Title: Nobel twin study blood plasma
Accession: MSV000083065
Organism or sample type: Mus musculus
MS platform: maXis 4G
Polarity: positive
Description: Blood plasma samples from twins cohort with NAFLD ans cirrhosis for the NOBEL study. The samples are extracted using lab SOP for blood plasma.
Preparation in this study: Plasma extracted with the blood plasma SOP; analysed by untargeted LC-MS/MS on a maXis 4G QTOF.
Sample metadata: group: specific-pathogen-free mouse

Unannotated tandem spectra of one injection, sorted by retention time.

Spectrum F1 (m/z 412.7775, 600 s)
High (>30%) at m/z 337.2055.
Mid (10-30%) at m/z 319.1977 338.2102 339.2236 163.0157.
Low (<10%) at m/z 359.2429 412.7748 355.2156 184.0715 344.9939 123.0831 237.1212 320.2046 222.9972 357.2370 323.2249 367.0992 191.0083 125.0006 223.1273 86.0972 288.6946 147.0489 137.0015 335.1106 341.2548 245.1038 364.3285.

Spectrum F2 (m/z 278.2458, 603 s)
High (>30%) at m/z 278.2421.
Mid (10-30%) at m/z 124.0880 231.9064 206.0833 109.1010 149.1322 137.1236 237.1094 121.1032 85.0285 167.1246 243.2075.
Low (<10%) at m/z 260.0347 232.9051 205.0175 241.0024 107.0872 265.0284.

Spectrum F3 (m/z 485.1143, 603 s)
High (>30%) at m/z 485.1102.
Mid (10-30%) at m/z 163.0145 483.2603 338.2273 184.0751 223.0640 205.1233 89.0589 162.0817 461.7292 372.1160 460.9433 163.1564 169.0201 406.1533.
Low (<10%) at m/z 206.0951 209.0802 467.7107 353.1950 115.0735 442.2885 225.0420 226.9479 273.1426 324.9734 326.1334 293.1572 299.0991.

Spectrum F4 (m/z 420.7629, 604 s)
High (>30%) at m/z 335.1646 336.1672 333.1537.
Mid (10-30%) at m/z 353.1774 163.0225 334.1705 355.1961 125.0013 137.0587 399.7683 184.0865 307.1389 331.2162 373.2261 256.0053 86.1008 212.0246 357.1915 376.2416 207.2121 143.0830 159.1162 228.0487 259.1226 420.7603 389.7520 186.0220 337.2081.

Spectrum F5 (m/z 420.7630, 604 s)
High (>30%) at m/z 335.1690 337.1652.
Mid (10-30%) at m/z 333.1553 353.1838 336.1646 339.1634 184.0691 419.1943 163.0126 237.1212 124.9998 400.2741 378.8649 363.2021 339.2168 334.1664 375.2166 138.1435 163.1508 134.9907 274.1347 281.1020 338.1632 357.2322 134.9532 165.0951 326.0928 240.9948.

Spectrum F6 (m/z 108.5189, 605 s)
High (>30%) at m/z 87.0049 96.0095.
Mid (10-30%) at m/z 77.9985 107.0174.
Low (<10%) at m/z 95.0151.

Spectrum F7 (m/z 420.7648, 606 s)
High (>30%) at m/z 337.1813 335.1701 334.1720 174.9931 200.0133 184.0775 123.0453 189.0042 239.0532 254.0833 333.1727 86.0975 167.0746 353.1749 204.1118 133.0865 185.0127 339.2300 219.0303 354.1759 235.1290 305.1658 362.2681 302.0991 376.1908 253.9030 283.1069 211.0241.

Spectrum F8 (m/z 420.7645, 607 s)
High (>30%) at m/z 335.1640 124.9994.
Mid (10-30%) at m/z 227.0488 419.2410 159.0143 337.1666 177.9209 86.0979 256.0183 339.1688 226.0226 121.0668 353.1673 185.0118 336.1698 164.9848 332.0384 146.9887 237.0956 375.2108 266.1217 333.1507 342.1425 367.1869 169.0938 403.1757 291.2995 265.0980.

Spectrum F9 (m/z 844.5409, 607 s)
High (>30%) at m/z 184.0749 807.9971 844.5456.
Mid (10-30%) at m/z 86.0954 840.5281 98.9867 842.5121 124.9983.
Low (<10%) at m/z 219.0653 165.9508 185.0791 341.3091 322.1722 131.0886 320.9224 413.2135 350.9760 724.4783 230.8258 385.2756 809.5851 186.0711 605.5499 245.9424 399.2098 134.9865 247.9314 311.1760.

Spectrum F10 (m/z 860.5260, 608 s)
High (>30%) at m/z 184.0746.
Mid (10-30%) at m/z 601.5219 860.5294 858.5281 857.5722 602.5171 86.0932 506.3763 625.5238 95.0887.
Low (<10%) at m/z 125.0005 185.0777 403.2653 603.5476 605.5515 468.7714 605.6700 477.9488 171.0912 856.6049 503.2306 267.1026 301.1801 157.0796 257.9888 431.3492 476.6953 503.3355.

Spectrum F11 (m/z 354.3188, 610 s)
High (>30%) at m/z 331.3024 313.2920 354.3188.
Mid (10-30%) at m/z 332.3068 117.0748 131.0887 75.0271 77.0056 147.0868 95.0163.
Low (<10%) at m/z 93.0357 101.0426 295.2815 181.0806 99.0639 331.2378 86.1076 333.3017 244.2197 85.0470 113.0798 125.0535 111.0658 349.3111 127.0872 150.1077 281.0423 340.2323.

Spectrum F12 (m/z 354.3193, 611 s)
High (>30%) at m/z 331.3055 349.3123 313.2913 354.3176.
Mid (10-30%) at m/z 332.3085 75.0273 131.0902 147.0877 97.1008 91.0557 117.0716 338.3370.
Low (<10%) at m/z 129.0647 149.0981 138.0663 223.0871 335.2978 81.0735 93.0379 127.0913 336.2946 340.1758 99.0629 236.1308 82.0742 230.1371 136.0863 161.1012.

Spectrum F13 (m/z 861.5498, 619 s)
High (>30%) at m/z 184.0732 601.5151.
Mid (10-30%) at m/z 859.5925 506.3597 602.5389 125.0007 605.5408 858.5887 502.3253 847.5327 861.5587.
Low (<10%) at m/z 808.5780 341.3056 492.1902 185.0757 111.1188 95.0872 599.5007 603.5343 153.1319 169.0084 798.5000 337.2717 824.5009 844.5409 341.0629 137.1336 575.4837.

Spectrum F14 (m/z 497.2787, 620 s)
High (>30%) at m/z 497.2778.
Mid (10-30%) at m/z 479.2350 127.0167 177.1253 183.0970 412.7695 434.2021 361.1844 209.0201 455.2514 201.0081 240.9046 265.1065 140.0810 323.1210 206.0102 335.1527 494.5702 317.0751 478.3481 137.0560 184.0715 355.2115 319.1815 210.0930 441.2169.
Low (<10%) at m/z 203.0766 369.2511.

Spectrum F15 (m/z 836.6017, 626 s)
High (>30%) at m/z 184.0745 836.6035.
Mid (10-30%) at m/z 834.5964.
Low (<10%) at m/z 185.0782 124.9989 578.5232 86.0959 577.5239 651.5338 575.5127 718.4926 834.4896 833.5869 832.5821 776.5896 652.5963 653.5459 833.6353 832.6347 818.6131 808.5673 834.6934 819.5765 719.5001.

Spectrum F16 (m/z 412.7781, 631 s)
High (>30%) at m/z 337.2049 319.1952.
Mid (10-30%) at m/z 338.2100 355.2183 86.0989.
Low (<10%) at m/z 124.9989 175.0304 359.2513 412.7756 109.0669 163.0161 347.1731 213.0831 184.0753 205.0393 162.9453 373.1103 309.2127 348.6942 121.1049 251.1360 135.0727 338.1476 228.0619 117.0944 357.2311 113.1313 264.1271.

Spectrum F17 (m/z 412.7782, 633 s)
High (>30%) at m/z 337.2042.
Mid (10-30%) at m/z 359.2466 184.0707 412.7833 319.1875.
Low (<10%) at m/z 342.2419 341.2361 181.0232 338.2168 184.9554 355.2067 168.0338 411.1960 163.0165 162.9506 193.0808 291.1842 394.0552 198.9652 305.2495 193.1577 194.0615 307.2606 339.2073 202.0891 320.1923 337.1634 353.1398.

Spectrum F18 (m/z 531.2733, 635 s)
High (>30%) at m/z 119.0879.
Mid (10-30%) at m/z 529.2684 120.0895 133.0649 159.1226 513.7617 195.0998 81.0356 99.0463 247.1664 111.0427 482.2498.
Low (<10%) at m/z 529.2244 104.0529 425.3196 398.2274 263.1413 389.0308 412.7815 486.3645 179.0116 251.1255 173.0506 249.0704 466.2571 91.0524 163.0596 316.1132.

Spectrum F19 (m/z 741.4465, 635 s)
High (>30%) at m/z 184.0743.
Mid (10-30%) at m/z 741.4410.
Low (<10%) at m/z 264.2715 290.0987 391.2262 186.0818 319.1955 127.0562 149.1374 308.0918 147.0857 191.1231 310.3261 155.1043 185.0779 193.0844 348.1993 81.0697 359.0522 126.0541 169.0704 637.3540 293.1330 600.4999 705.3265 738.5056 506.3661 177.0985.

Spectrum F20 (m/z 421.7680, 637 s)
High (>30%) at m/z 335.1664 86.0984 337.1649 125.0002 190.9999 163.0162 333.1533 166.0612.
Mid (10-30%) at m/z 258.0145 320.0730 175.0141 236.0695 256.0773 158.9753 221.0315 353.1663 251.1685 357.1792 409.2817 225.0454 363.2294 144.9762 187.0281 255.9924 193.0640 224.0063 140.9754 184.0831.

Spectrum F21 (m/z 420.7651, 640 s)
High (>30%) at m/z 335.1636 337.1643.
Mid (10-30%) at m/z 86.0997 336.1717 184.0726 357.2050 333.1532 235.1107 163.0184 155.1053 339.2049 365.1698 155.0014 97.1007 125.0035 137.1299 99.0444 169.0144 145.1035 179.0143 267.1184 344.6769 373.1955 402.3481 181.0296 208.9313 237.0429 399.0777.

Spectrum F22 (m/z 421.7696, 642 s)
High (>30%) at m/z 335.1644 337.1634 166.0646 336.1758 339.1592 421.7663 267.0955.
Mid (10-30%) at m/z 125.0020 338.1666 163.0178 213.0414 251.9589 167.0138 294.1651 86.0844 419.2424 181.0800 184.0761 191.0081 160.9729 169.0115 81.0694 199.0604 334.1827 197.0075 333.1553 172.9929 275.0917.

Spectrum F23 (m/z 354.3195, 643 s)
High (>30%) at m/z 331.3012.
Mid (10-30%) at m/z 332.3119 354.3158 313.2923 77.0072 349.3225 131.0925.
Low (<10%) at m/z 117.0754 99.0599 75.0285 132.0896 314.2852 195.2162 311.3248 114.0779 180.1116 191.7725 85.1011 158.1024 151.1511 171.1151 282.2426 161.0974 173.1702 100.0685 332.2612 89.0456 265.1094.

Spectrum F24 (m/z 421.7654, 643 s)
High (>30%) at m/z 337.1666 334.1700 335.1645 336.1654 184.0719 338.1637.
Mid (10-30%) at m/z 167.0366 189.0019 185.0104 343.1902 170.9972 124.9995 419.2516 333.1280 235.1310 227.0343 153.1623 235.0344 397.7972 345.2088 211.0312 352.1683 181.0872 217.0723 220.1385 343.1548 409.2708 213.0356.

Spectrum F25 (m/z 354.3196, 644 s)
High (>30%) at m/z 331.3031 313.2903 354.3210 332.3100.
Mid (10-30%) at m/z 77.0069 314.2967 75.0262 93.0384 131.0786 147.0831 99.0633 295.2950.
Low (<10%) at m/z 85.0478 127.0925 141.1062 89.0443 129.0709 140.0648 282.1737 78.0042 113.0789 261.0743 95.0207 132.0937 149.1002 109.0546 165.0508 330.8971.

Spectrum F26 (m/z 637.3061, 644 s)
High (>30%) at m/z 637.3041 581.2418 337.0230 393.0881 525.1789.
Mid (10-30%) at m/z 582.2482.
Low (<10%) at m/z 526.1887 147.1169 239.0471 469.1177 394.0983 163.0193 338.0262 260.9973 227.0454 583.2471 189.1632 413.0484 221.0350 175.0156 336.9835 159.0831 283.1075 581.1550 148.1207 151.0146 131.0896 249.1548.

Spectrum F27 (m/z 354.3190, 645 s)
High (>30%) at m/z 331.3017 354.3194 332.3091 313.2953 147.0846.
Mid (10-30%) at m/z 77.0061 113.0798 83.0870 129.0786 295.2802 111.0634 117.0734 152.0899 85.1037 137.0979 97.1035 111.1215.
Low (<10%) at m/z 131.0878 278.9827 107.0494 179.0014 296.3066 289.2653 99.0685 87.0640 349.3225 114.0764 181.0171.

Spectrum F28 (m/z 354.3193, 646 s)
High (>30%) at m/z 331.3040 354.3200 313.2954.
Mid (10-30%) at m/z 75.0272 314.2993 117.0755 332.2924 99.0661 131.0884.
Low (<10%) at m/z 349.3076 127.0940 333.3036 139.1174 268.1345 89.0409 107.0542 295.2816 350.3018 147.0857 95.0152 155.1241 111.0793 230.1398 101.0430 329.2868 86.0501 261.2014 331.7966.

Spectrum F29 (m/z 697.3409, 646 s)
High (>30%) at m/z 659.2869 660.2903 637.3047.
Mid (10-30%) at m/z 581.2407 638.3089 337.0246.
Low (<10%) at m/z 525.1853 184.0746 582.2453 469.1149 660.3644 661.2928 99.0426 457.0794 327.1429 639.3194 299.0612 153.0545 331.1346 383.1103 161.1318 393.0793 133.0772 440.3544 677.2889 638.1577 659.9202 660.0800.

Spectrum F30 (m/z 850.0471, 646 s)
High (>30%) at m/z 184.0738 807.9944.
Low (<10%) at m/z 245.9357 675.9843 86.0986 808.9902 125.0024 502.3320 369.2000 227.9236 669.4699 163.0176 243.8215 265.1418 281.1624 118.0766 238.9656 527.3640 127.0032 137.1000 253.9142 563.9458 710.4899 164.9963 659.3990 344.2275 451.9582 809.6120.

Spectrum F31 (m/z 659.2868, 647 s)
High (>30%) at m/z 659.2851.
Mid (10-30%) at m/z 184.0741.
Low (<10%) at m/z 657.3326 279.1239 583.2472 195.1001 657.4186 123.0407 210.0809 258.0595 257.0989 467.3278 166.0857 137.0136 469.0947 594.3651 277.1430 241.0918 137.0942 509.0207 607.3839 181.0812 337.0079 339.1415 645.5623 219.9257 239.0970 438.2541.

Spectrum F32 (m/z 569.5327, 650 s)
High (>30%) at m/z 569.5305.
Mid (10-30%) at m/z 506.3579.
Low (<10%) at m/z 566.3456 177.0880 369.1868 421.3029 240.2412 272.0029 313.3378 460.7436 331.1775 195.0986 567.2258 254.1083 478.5218 121.1039 95.0870 131.0891 152.9952 279.2479 93.0672 332.3030 123.0427 223.0961 551.6663 237.1114 507.3097 137.1006.

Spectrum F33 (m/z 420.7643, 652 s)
High (>30%) at m/z 337.1656 86.0960 163.0143 125.0001 335.1766 184.0781 239.0560 258.0037 339.1666 311.2931 128.9892 228.0533 336.1642 210.9921 123.0796 169.0145 314.9998 197.0639 104.1045 191.9941 250.9987 393.2350 155.1021 329.7104 265.0715 209.0809 173.0185 333.1487.

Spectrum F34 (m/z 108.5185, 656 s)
High (>30%) at m/z 98.0156 87.0037.
Mid (10-30%) at m/z 96.0095 89.0104 105.0128 78.0035.
Low (<10%) at m/z 97.0238.

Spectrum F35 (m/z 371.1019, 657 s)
High (>30%) at m/z 285.0109 355.0719 356.0701 299.0651 371.1067.
Mid (10-30%) at m/z 151.0279 268.9965 287.0066 303.0161 289.0378 357.0666 250.9692 95.0339 223.0907 248.9844 91.0570 129.0581 209.0798 369.1886 299.0186 312.9834 137.0552 167.0568 254.9690 369.1583 266.9966 269.9781 358.0724.

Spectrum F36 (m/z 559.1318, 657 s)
High (>30%) at m/z 559.1302.
Mid (10-30%) at m/z 373.1032.
Low (<10%) at m/z 557.2887 223.0662 226.0507 357.0665 372.1080 225.0707 301.0584 371.0959 297.0826 358.0598 264.2756 355.0739 303.0203 227.0421 310.0109 121.1044 301.0284 504.3307 285.0301 223.0935 245.0684 270.9720 483.2502 534.0233 221.1168 281.0491.

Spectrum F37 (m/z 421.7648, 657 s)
High (>30%) at m/z 337.1631 124.9989 86.0978 421.7638 184.0755 163.0159 352.1782.
Mid (10-30%) at m/z 339.1652 334.1707 239.0608 335.1699 152.9977 185.0306 336.1665 420.2048 172.9903 155.0088 140.9852 340.1775 174.9905 356.2141 209.1356 213.0332 391.7982 189.0013 238.0650 173.0061 182.9916.

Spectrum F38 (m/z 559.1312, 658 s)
High (>30%) at m/z 559.1331.
Low (<10%) at m/z 373.1095 223.0657 225.0411 281.0452 97.0673 420.7517 506.3565 557.2922 421.2692 535.1390 81.0704 352.1790 374.2350 121.0590 144.1076 225.0621 199.0032 334.1703 556.2748 167.1040 335.1663 353.1946 224.0866 270.2333 306.6927 419.2576 194.1116.

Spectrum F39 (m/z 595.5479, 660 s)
High (>30%) at m/z 595.5474.
Mid (10-30%) at m/z 577.5485.
Low (<10%) at m/z 310.3158 426.8269 593.5923 312.3289 578.5298 369.2193 267.2545 101.0623 122.0354 435.3132 441.3199 245.1112 334.1678 113.0763 367.2976 109.0998 433.2752 199.0270 245.1612 593.3491 113.0422 321.2120 511.3845 77.0050 568.7285 593.2890.

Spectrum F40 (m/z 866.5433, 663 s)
High (>30%) at m/z 184.0760.
Mid (10-30%) at m/z 866.5497 603.5339 146.9829.
Low (<10%) at m/z 86.0956 625.5162 786.5980 863.6232 604.5470 605.5546 864.6379 808.5841 862.5903 602.5328 268.2864 862.6440 627.5234 813.5634 606.5560 369.1947 786.6501 786.4583 125.1311 215.0046 371.0559 185.0786 331.1620 502.3383.

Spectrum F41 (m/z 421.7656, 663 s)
High (>30%) at m/z 337.1666 184.0716 86.0976 335.1536 225.0452 190.0087 338.1733 163.0168 189.0046 421.7713.
Mid (10-30%) at m/z 101.0613 267.0917 157.0123 339.1657 341.1600 152.9980 203.0223 170.9976 268.0354 408.7513 308.1289 281.1587 352.1768 167.0355 169.0036 340.1700 311.2870 334.1659.

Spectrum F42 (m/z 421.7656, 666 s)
High (>30%) at m/z 337.1712 335.1658 170.9948 124.9993 184.0764.
Mid (10-30%) at m/z 163.0189 333.1535 339.1567 203.0217 124.9705 351.1718 237.0697 355.1913 189.0046 181.0289 340.1674 344.0254 338.1725 334.1686 336.1590 233.9272 420.2108 166.0596 336.0759 161.1328 121.0709 165.0263 289.1273.

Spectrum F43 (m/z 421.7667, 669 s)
High (>30%) at m/z 337.1651 125.0000 339.1592 184.0737 302.1275 421.7634 335.1653 197.0139 199.0283 163.0134.
Mid (10-30%) at m/z 86.1007 237.0430 336.1497 298.1725 334.1657 338.1802 158.9736 174.9946 354.1827 375.2247 198.0957 363.2262 168.0420 387.7306 419.3205 335.1931 123.0811 237.1511.

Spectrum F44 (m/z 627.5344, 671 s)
High (>30%) at m/z 627.5373.
Mid (10-30%) at m/z 341.3055 184.0759 625.5195 137.1350 203.1781 141.0550.
Low (<10%) at m/z 259.0342 342.3130 585.2189 115.0777 130.0732 93.0724 101.0642 131.0829 624.8845 624.4547 254.0274 108.0936 117.0722 463.7571 119.0628 117.0903 223.0969 464.2594 156.1154 174.1400 325.1927.

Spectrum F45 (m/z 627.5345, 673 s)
High (>30%) at m/z 627.5395 341.3094.
Mid (10-30%) at m/z 625.4984 105.0741 121.1042 184.0760 624.0280 393.2712 285.0118 299.0597 625.2692 250.2531.
Low (<10%) at m/z 321.1351 367.1340 84.0898 146.1046 491.2964 97.1060 439.3424 355.0571 165.0539 302.2847 496.9825 172.0177 323.1599 610.5715 140.0687 215.1270.

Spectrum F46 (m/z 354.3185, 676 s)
High (>30%) at m/z 331.3007 354.3162 332.3052 313.2938 131.0897.
Mid (10-30%) at m/z 99.0648 117.0745 77.0062 113.0784 127.0975 75.0268 111.0628 95.0180 311.3182 85.1023 349.3156 101.0435 132.0904.
Low (<10%) at m/z 184.9919 149.1022 78.0059 99.0311 161.9582 185.1378 89.0442 114.0772 170.1473 233.1949.

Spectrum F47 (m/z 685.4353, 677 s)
High (>30%) at m/z 685.4329.
Mid (10-30%) at m/z 353.2856 184.0759.
Low (<10%) at m/z 109.0784 283.2669 265.0259 500.2086 232.8381 682.0920 225.0681 329.0825 390.0699 522.3047 91.0584 210.0833 582.3454 313.2697 683.4033 227.0872 234.1193 285.0175 652.3204 99.0823 155.1320 175.0099 311.2546 540.2817 643.5176.

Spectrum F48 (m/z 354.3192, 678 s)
High (>30%) at m/z 331.3040 313.2939 332.3074 354.3194.
Mid (10-30%) at m/z 75.0273 349.3143 99.0618 149.0970 77.0074 117.0735 140.0964 295.2874.
Low (<10%) at m/z 95.0172 131.0867 333.3088 107.0558 135.0830 314.2917 113.0781 132.0900 77.0216 85.1029 148.0941 337.0924 179.1548 349.8251 153.1622 248.2299.

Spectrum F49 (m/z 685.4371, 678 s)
High (>30%) at m/z 685.4395.
Mid (10-30%) at m/z 184.0761.
Low (<10%) at m/z 353.2900 506.3648 86.0954 555.3892 187.0118 233.1764 683.3464 360.0286 658.3915 262.2533 349.1660 125.0401 329.3367 516.9617 543.5129 123.0425 241.1000 670.4092 126.1011 281.0472 440.2003 81.0298 208.9672 288.2913 315.1272 367.1666.

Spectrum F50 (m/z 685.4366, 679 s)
High (>30%) at m/z 685.4348.
Mid (10-30%) at m/z 184.0737 353.2807.
Low (<10%) at m/z 683.3100 389.2248 486.6877 123.0434 267.1643 460.2979 323.1438 491.3383 501.2321 223.0581 125.0003 440.1644 262.1387 324.9798 527.1344 677.9044 175.1081 207.2094 225.0314 135.1189 263.2512 559.2708 80.9482 281.1697 383.1642.

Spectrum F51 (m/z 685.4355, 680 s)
High (>30%) at m/z 685.4341.
Mid (10-30%) at m/z 683.4371.
Low (<10%) at m/z 111.0872 481.2517 683.3175 293.2143 157.0824 205.1502 376.2639 681.7906 317.1064 479.2462 598.3196 369.1971 258.1285 407.1703 443.8651 305.9472 310.2046 353.2821 355.0709 238.1117 373.2385 230.1275 283.1099 438.3374 119.0847 223.0645.
